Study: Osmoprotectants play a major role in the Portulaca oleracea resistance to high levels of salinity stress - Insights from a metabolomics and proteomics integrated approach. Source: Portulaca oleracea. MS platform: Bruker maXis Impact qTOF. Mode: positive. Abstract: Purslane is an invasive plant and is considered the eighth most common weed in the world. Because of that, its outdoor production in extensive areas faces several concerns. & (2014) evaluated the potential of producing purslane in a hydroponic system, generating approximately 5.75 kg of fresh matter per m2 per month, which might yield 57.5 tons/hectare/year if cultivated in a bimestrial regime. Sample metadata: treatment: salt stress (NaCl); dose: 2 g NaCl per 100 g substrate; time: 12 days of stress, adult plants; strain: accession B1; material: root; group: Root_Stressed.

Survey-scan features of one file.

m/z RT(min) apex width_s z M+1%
780.557 1.66 8.8e2 12 - -
1222.990 1.67 1.1e3 27 - -
1521.972 1.67 8.8e2 12 - -
373.934 1.68 9.4e2 16 - -
408.308 1.68 9.0e2 7 - -
356.909 1.69 1.4e3 95 - -
424.283 1.69 1.0e3 7 - -
440.871 1.69 8.8e2 11 - -
663.454 1.70 9.7e2 17 - -
492.843 1.70 8.9e2 5 - -
867.618 1.70 8.1e2 10 - -
461.363 1.72 8.5e2 2 - -
509.849 1.72 8.4e2 11 - -
925.660 1.72 8.2e2 4 - -
372.883 1.72 8.0e2 6 - -
371.228 1.73 1.1e3 24 - -
495.833 1.73 8.6e2 25 - -
498.829 1.73 9.4e2 3 - -
868.121 1.73 8.0e2 21 - -
299.873 1.74 1.1e3 34 - -
758.887 1.74 8.2e2 5 - -
300.898 1.75 9.4e2 8 - -
736.550 1.75 9.2e2 18 - -
681.161 1.75 7.4e2 5 3 138
353.266 1.76 8.3e2 2 - -
406.329 1.76 8.3e2 16 - -
954.684 1.76 8.2e2 3 - -
838.596 1.77 9.1e2 7 - -
378.900 1.77 8.3e2 6 - -
959.965 1.77 7.0e2 4 - -
424.896 1.78 1.3e3 49 - -
436.279 1.78 1.2e3 10 - -
367.111 1.78 7.6e2 6 - -
589.410 1.78 1.0e3 6 - -
391.342 1.78 9.9e2 5 - -
523.864 1.79 1.2e3 36 - -
780.557 1.79 7.7e2 5 - -
330.175 1.79 7.5e2 7 - -
461.364 1.80 8.7e2 6 - -
661.814 1.81 8.8e2 4 - -
839.099 1.81 7.6e2 16 - -
379.319 1.83 7.4e2 3 - -
354.286 1.83 7.3e2 3 - -
368.425 1.84 1.2e3 7 - -
360.322 1.85 9.3e2 15 - -
867.619 1.85 8.6e2 3 - -
700.843 1.85 8.5e2 8 - -
954.684 1.85 8.1e2 4 - -
708.518 1.85 7.6e2 5 - -
632.562 1.87 1.2e3 6 - -
739.536 1.87 1.0e3 4 - -
345.140 1.87 9.8e2 5 - -
489.448 1.87 9.5e2 3 - -
1012.722 1.87 8.0e2 8 - -
397.272 1.89 1.4e3 7 - -
751.537 1.89 8.3e2 12 - -
816.929 1.91 7.8e2 4 - -
984.202 1.91 7.2e2 5 - -
305.246 1.92 9.2e2 2 - -
433.332 1.92 8.6e2 6 - -
287.110 1.92 8.2e2 3 - -
300.898 1.92 7.5e2 4 - -
440.869 1.93 1.2e3 5 - -
750.566 1.93 1.0e3 5 - -
438.379 1.93 9.2e2 5 - -
468.389 1.93 7.6e2 13 - -
373.935 1.93 7.3e2 4 - -
549.407 1.94 8.8e2 8 - -
774.566 1.94 8.8e2 6 - -
315.157 1.95 1.2e3 12 - -
839.100 1.95 9.6e2 6 - -
896.639 1.95 8.6e2 3 - -
372.885 1.95 8.0e2 10 - -
715.428 1.95 7.9e2 3 - -
758.884 1.95 7.5e2 3 - -
925.663 1.96 1.0e3 5 - -
425.377 1.96 1.0e3 11 - -
378.900 1.96 1.0e3 16 - -
336.326 1.96 9.9e2 4 - -
407.318 1.97 1.0e3 4 - -
739.538 1.97 7.3e2 4 - -
740.522 1.98 1.2e3 4 1 62
465.370 1.98 1.0e3 9 - -
711.477 1.98 9.0e2 5 - -
443.387 1.98 8.2e2 4 - -
483.347 1.98 7.9e2 3 - -
722.516 1.99 1.0e3 14 - -
300.894 1.99 9.9e2 11 - -
955.184 1.99 8.2e2 9 - -
470.333 2.00 1.2e3 73 - -
430.851 2.00 9.0e2 3 - -
959.962 2.01 1.0e3 18 - -
461.363 2.01 9.0e2 58 - -
803.541 2.02 1.4e3 5 1 49
306.894 2.02 7.6e2 19 - -
778.231 2.03 7.6e2 5 - -
959.658 2.04 1.1e3 5 - -
809.579 2.04 7.6e2 5 - -
495.834 2.05 1.1e3 9 - -
367.358 2.07 8.2e2 4 - -
333.049 2.07 7.5e2 3 - -
617.443 2.08 9.4e2 7 - -
780.556 2.08 9.3e2 15 - -
856.502 2.08 9.0e2 6 - -
436.278 2.09 8.6e2 10 - -
315.156 2.10 9.6e2 4 - -
372.320 2.10 9.5e2 19 - -
855.499 2.11 1.2e3 6 - -
486.306 2.11 1.1e3 83 - -
336.929 2.12 9.1e2 5 - -
573.487 2.12 8.4e2 4 - -
495.833 2.12 7.3e2 5 - -
834.521 2.13 1.3e3 5 - -
1222.992 2.14 7.9e2 13 - -
1521.970 2.15 1.0e3 27 - -
838.598 2.15 8.5e2 4 - -
867.620 2.15 8.4e2 12 - -
1211.815 2.16 9.4e2 6 - -
373.934 2.16 7.0e2 3 - -
696.469 2.17 1.0e3 6 - -
739.538 2.17 8.3e2 3 - -
816.927 2.17 7.8e2 13 - -
372.885 2.17 7.5e2 7 - -
739.426 2.18 1.3e3 8 1 56
1231.741 2.18 8.5e2 2 - -
300.201 2.19 8.2e2 6 - -
533.385 2.19 8.0e2 4 - -
322.319 2.20 1.4e3 6 - -
597.488 2.20 1.1e3 7 1 60
623.031 2.20 9.8e2 19 - -
810.079 2.20 7.8e2 6 - -
359.316 2.20 7.6e2 9 - -
714.498 2.21 1.4e3 6 - -
329.243 2.21 9.8e2 6 - -
635.454 2.21 8.0e2 6 - -
906.714 2.22 9.5e2 5 - -
506.854 2.22 7.8e2 3 - -
657.433 2.22 1.1e3 13 - -
798.565 2.22 1.1e3 8 - -
297.241 2.23 8.6e2 6 - -
1521.968 2.24 1.1e3 8 - -
681.493 2.24 7.9e2 9 - -
353.266 2.25 8.6e2 7 - -
955.185 2.25 8.3e2 6 - -
483.346 2.25 8.3e2 5 - -
739.535 2.26 9.0e2 3 - -
719.854 2.26 8.8e2 6 - -
303.304 2.27 1.3e3 5 - -
809.578 2.27 9.9e2 13 - -
959.964 2.27 9.1e2 11 - -
406.330 2.27 8.5e2 16 - -
778.232 2.27 8.6e2 6 - -
430.911 2.28 1.0e3 5 - -
371.389 2.28 1.0e3 5 - -
354.284 2.28 7.5e2 15 - -
345.143 2.29 7.6e2 4 - -
663.454 2.30 1.1e3 38 - -
642.800 2.30 8.4e2 11 - -
552.428 2.32 1.4e3 7 - -
490.860 2.32 7.4e2 3 - -
797.578 2.32 7.2e2 4 - -
880.499 2.33 1.1e3 5 - -
722.513 2.37 7.5e2 6 - -
576.506 2.37 1.2e3 7 - -
570.441 2.37 1.0e3 9 - -
431.242 2.38 1.0e3 9 - -
433.333 2.38 8.6e2 4 - -
758.884 2.38 7.5e2 4 - -
345.139 2.38 7.4e2 4 - -
690.496 2.39 1.0e3 7 - -
947.484 2.39 8.7e2 5 - -
635.451 2.39 7.6e2 5 - -
315.157 2.40 9.6e2 7 - -
720.525 2.40 7.6e2 3 - -
672.467 2.41 1.3e3 7 - -
736.491 2.42 1.4e3 6 1 61
715.427 2.42 1.0e3 8 - -
353.266 2.42 9.5e2 27 - -
359.316 2.42 8.2e2 8 - -
306.894 2.43 1.0e3 10 - -
839.412 2.43 1.0e3 4 - -
747.517 2.44 8.8e2 3 - -
801.525 2.44 7.7e2 4 - -
1222.996 2.44 7.6e2 3 - -
868.121 2.44 7.1e2 6 - -
1521.970 2.45 1.2e3 6 - -
623.031 2.45 1.0e3 13 - -
735.431 2.45 1.0e3 5 - -
436.278 2.46 9.8e2 25 - -
764.544 2.46 8.5e2 5 - -
719.853 2.47 8.6e2 4 - -
315.156 2.47 8.3e2 6 - -
800.521 2.47 1.2e3 10 - -
420.319 2.47 9.4e2 17 - -
681.491 2.47 7.8e2 3 - -
549.405 2.48 1.3e3 6 - -
438.379 2.48 8.1e2 13 - -
571.394 2.48 8.0e2 6 - -
676.492 2.48 7.2e2 4 - -
817.507 2.49 7.9e2 4 - -
453.784 2.50 1.3e3 3 - -
489.806 2.50 1.2e3 2 - -
482.405 2.50 1.0e3 63 - -
896.640 2.50 7.7e2 22 - -
483.357 2.51 1.2e3 7 - -
613.480 2.51 9.8e2 6 - -
614.483 2.51 9.3e2 6 - -
445.368 2.52 8.5e2 7 - -
728.521 2.52 1.4e3 7 1 50
430.913 2.52 8.3e2 7 - -
761.516 2.52 7.8e2 4 - -
702.504 2.53 7.5e2 4 - -
485.357 2.53 7.0e2 3 - -
416.362 2.54 9.8e2 5 - -
308.194 2.54 7.3e2 8 - -
778.231 2.55 8.7e2 10 - -
450.342 2.55 7.4e2 4 - -
720.526 2.56 9.8e2 8 - -
345.135 2.56 8.4e2 3 - -
760.512 2.57 1.4e3 8 - -
455.314 2.57 8.2e2 7 - -
979.576 2.58 1.0e3 7 - -
433.333 2.58 8.2e2 7 - -
341.306 2.58 7.6e2 6 - -
740.553 2.59 1.2e3 6 - -
838.597 2.59 1.1e3 14 - -
466.317 2.59 1.0e3 6 - -
925.664 2.59 1.0e3 4 - -
371.228 2.59 8.5e2 43 - -
438.375 2.59 8.0e2 4 - -
1042.248 2.59 7.5e2 5 - -
811.533 2.60 1.1e3 6 - -
554.514 2.60 9.2e2 5 - -
345.141 2.61 8.8e2 4 - -
440.871 2.61 8.4e2 5 - -
373.933 2.61 7.8e2 3 - -
828.560 2.62 1.0e3 6 - -
294.878 2.62 7.2e2 11 - -
1521.976 2.62 1.0e3 6 - -
806.553 2.62 7.4e2 5 - -
378.901 2.62 7.3e2 6 - -
306.894 2.63 8.4e2 7 - -
1222.997 2.63 7.2e2 4 - -
415.271 2.64 9.2e2 12 - -
1143.809 2.67 7.4e2 4 - -
926.163 2.67 7.7e2 5 - -
630.391 2.68 8.0e2 3 - -
568.428 2.69 1.3e3 13 - -
300.202 2.70 7.1e2 5 - -
653.399 2.71 1.4e3 9 - -
837.550 2.71 1.2e3 5 1 54
760.489 2.71 8.9e2 5 - -
719.855 2.72 8.3e2 6 - -
681.495 2.72 7.8e2 7 - -
1157.821 2.72 7.4e2 3 - -
340.358 2.72 1.2e3 8 - -
785.428 2.72 8.6e2 6 - -
526.431 2.72 7.0e2 6 - -
1148.837 2.73 1.2e3 6 1 85
854.574 2.73 1.1e3 8 - -
359.316 2.73 9.3e2 22 - -
509.849 2.73 7.6e2 5 - -
740.539 2.74 1.4e3 7 - -
837.398 2.74 8.8e2 3 - -
590.441 2.75 1.4e3 7 - -
611.371 2.75 1.3e3 7 - -
815.411 2.75 9.1e2 6 - -
453.329 2.75 8.6e2 5 - -
938.510 2.75 8.0e2 4 - -
711.431 2.76 1.2e3 9 1 51
438.375 2.76 1.2e3 9 - -
552.507 2.76 1.0e3 6 - -
467.328 2.77 1.3e3 5 - -
700.501 2.77 1.2e3 10 - -
468.390 2.77 1.1e3 5 - -
627.404 2.77 1.4e3 7 - -
1521.970 2.77 9.8e2 4 - -
601.518 2.77 9.2e2 12 - -
1215.746 2.78 1.4e3 7 1 76
522.596 2.78 1.2e3 9 - -
451.355 2.78 9.5e2 6 - -
739.426 2.78 8.3e2 5 - -
486.306 2.79 8.7e2 6 - -
925.659 2.79 8.3e2 3 - -
781.058 2.79 8.2e2 4 - -
938.510 2.79 8.0e2 4 - -
818.511 2.80 9.9e2 10 - -
623.031 2.80 8.7e2 12 - -
721.478 2.81 1.4e3 9 - -
699.495 2.81 9.4e2 8 - -
441.371 2.81 8.2e2 5 - -
797.580 2.82 1.2e3 11 - -
743.457 2.82 1.1e3 10 - -
421.402 2.82 1.0e3 8 - -
758.883 2.82 1.0e3 13 - -
896.641 2.82 9.6e2 7 - -
489.809 2.82 8.0e2 3 - -
778.230 2.82 7.8e2 4 - -
440.870 2.82 7.1e2 5 - -
444.384 2.83 1.2e3 8 - -
546.488 2.83 1.0e3 8 - -
739.537 2.83 8.4e2 16 - -
373.933 2.83 8.2e2 5 - -
577.513 2.84 1.2e3 11 - -
759.219 2.85 7.9e2 3 - -
897.141 2.85 7.2e2 8 - -
722.482 2.86 8.5e2 3 - -
700.841 2.87 8.0e2 6 - -
1100.288 2.87 7.4e2 4 - -
495.833 2.89 8.8e2 34 - -
803.389 2.89 8.6e2 4 - -
438.379 2.89 7.0e2 12 - -
1145.821 2.90 1.2e3 8 - -
880.590 2.90 1.1e3 5 - -
668.419 2.90 1.0e3 8 - -
1193.848 2.90 1.0e3 5 - -
489.315 2.90 8.3e2 6 - -
768.556 2.91 1.1e3 11 - -
354.284 2.91 9.4e2 19 - -
736.408 2.91 8.6e2 7 - -
315.157 2.91 7.7e2 8 - -
414.346 2.92 1.1e3 8 - -
731.542 2.92 7.4e2 6 - -
786.571 2.92 1.1e3 6 - -
839.100 2.92 8.6e2 8 - -
719.378 2.93 1.2e3 7 - -
740.561 2.93 9.2e2 6 - -
1146.826 2.93 8.8e2 9 - -
810.080 2.93 7.8e2 20 - -
989.706 2.94 1.3e3 10 1 66
1023.765 2.94 7.2e2 3 - -
664.468 2.95 7.2e2 8 - -
1045.799 2.96 1.2e3 3 1 63
432.280 2.96 1.0e3 6 - -
781.058 2.96 9.4e2 9 - -
896.641 2.96 9.2e2 13 - -
1521.970 2.96 9.0e2 7 - -
509.850 2.96 8.6e2 13 - -
300.202 2.96 8.2e2 7 - -
722.512 2.96 8.1e2 3 - -
1025.777 2.97 9.6e2 2 1 78
371.228 2.97 9.5e2 7 - -
1173.850 2.97 9.4e2 3 - -
297.241 2.97 7.9e2 5 - -
451.354 2.98 1.2e3 8 - -
360.323 2.98 9.0e2 4 - -
517.426 2.98 8.8e2 3 - -
954.682 2.98 8.7e2 4 - -
506.853 2.98 7.8e2 5 - -
463.299 3.00 1.4e3 6 - -
470.333 3.01 1.3e3 45 - -
345.142 3.01 1.3e3 10 - -
468.389 3.01 8.9e2 11 - -
625.444 3.01 7.7e2 3 - -
372.320 3.02 8.5e2 39 - -
466.317 3.04 1.2e3 7 - -
445.368 3.04 1.1e3 8 - -
925.661 3.04 8.6e2 10 - -
629.438 3.05 9.0e2 3 - -
467.348 3.06 1.4e3 14 - -
324.153 3.06 8.0e2 10 - -
809.579 3.07 8.8e2 11 - -
468.351 3.07 7.1e2 4 - -
759.220 3.07 8.0e2 10 - -
663.454 3.09 1.0e3 20 - -
339.346 3.09 8.7e2 18 - -
432.280 3.09 8.4e2 6 - -
839.099 3.10 8.7e2 10 - -
784.486 3.11 1.1e3 7 - -
914.510 3.12 1.1e3 8 - -
846.523 3.12 1.0e3 7 - -
371.228 3.12 8.9e2 4 - -
306.895 3.12 7.8e2 5 - -
431.351 3.12 7.1e2 3 - -
489.807 3.13 8.8e2 6 - -
838.597 3.14 9.3e2 18 - -
700.842 3.15 1.0e3 19 - -
873.541 3.15 9.5e2 8 - -
794.510 3.16 9.3e2 6 - -
526.432 3.16 9.2e2 5 - -
623.030 3.16 8.8e2 19 - -
820.524 3.17 1.4e3 13 - -
786.581 3.17 1.0e3 5 - -
675.495 3.17 7.7e2 8 - -
601.445 3.17 1.4e3 8 - -
577.519 3.17 1.2e3 11 - -
495.832 3.17 8.2e2 12 - -
440.871 3.17 7.6e2 4 - -
482.406 3.19 1.2e3 22 - -
697.477 3.19 1.0e3 12 - -
509.849 3.19 9.0e2 6 - -
959.962 3.19 8.2e2 11 - -
960.661 3.20 1.4e3 18 1 89
359.317 3.20 9.9e2 14 - -
758.884 3.20 9.1e2 15 - -
661.813 3.20 8.8e2 7 - -
467.329 3.21 1.4e3 10 - -
775.533 3.21 1.1e3 8 - -
776.535 3.21 9.2e2 5 - -
295.300 3.22 1.2e3 52 - -
